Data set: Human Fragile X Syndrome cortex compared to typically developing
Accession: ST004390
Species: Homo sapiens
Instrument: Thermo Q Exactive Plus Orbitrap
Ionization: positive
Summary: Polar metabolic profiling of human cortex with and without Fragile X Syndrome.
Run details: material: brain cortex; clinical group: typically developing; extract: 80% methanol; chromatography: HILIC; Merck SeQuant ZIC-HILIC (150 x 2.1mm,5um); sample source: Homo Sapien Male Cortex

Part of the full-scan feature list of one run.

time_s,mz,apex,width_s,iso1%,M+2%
88,818.589,7.0e5,13,47,11
88,502.316,3.0e5,10,40,-
88,800.660,2.6e5,17,49,-
88,782.569,1.9e5,13,54,-
88,338.341,1.7e5,22,-,-
88,744.597,1.6e5,12,39,-
88,842.706,1.6e5,25,55,-
88,631.565,1.2e5,9,-,-
88,675.543,1.1e5,16,-,-
88,733.560,9.8e4,12,-,-
88,297.082,9.0e4,16,-,-
88,499.268,8.2e4,14,-,-
88,776.231,8.0e4,12,-,-
88,750.542,7.6e4,13,-,-
88,445.120,6.7e4,7,-,-
88,370.277,6.1e4,16,-,-
88,149.045,5.3e4,7,-,-
88,806.568,5.1e4,12,-,-
89,566.550,2.1e5,23,48,-
89,854.707,1.6e5,19,51,-
89,706.537,1.4e5,16,49,-
89,752.558,1.3e5,17,-,-
89,386.272,1.2e5,26,-,-
89,778.575,1.1e5,16,-,-
89,810.602,9.1e4,14,-,-
89,784.584,8.3e4,16,-,-
89,780.589,6.8e4,16,-,-
89,265.272,5.9e4,10,-,-
91,103.956,6.1e5,6,-,-
91,773.945,5.0e5,10,79,-
91,787.961,4.6e5,10,76,-
91,204.087,4.3e5,22,-,-
91,493.292,4.1e5,23,31,-
91,183.186,3.8e5,7,-,-
91,758.569,3.5e5,14,46,-
91,243.185,3.1e5,9,-,-
91,186.076,2.9e5,26,-,-
91,172.112,2.7e5,6,-,-
91,736.927,2.6e5,7,54,-
91,435.167,2.4e5,9,-,-
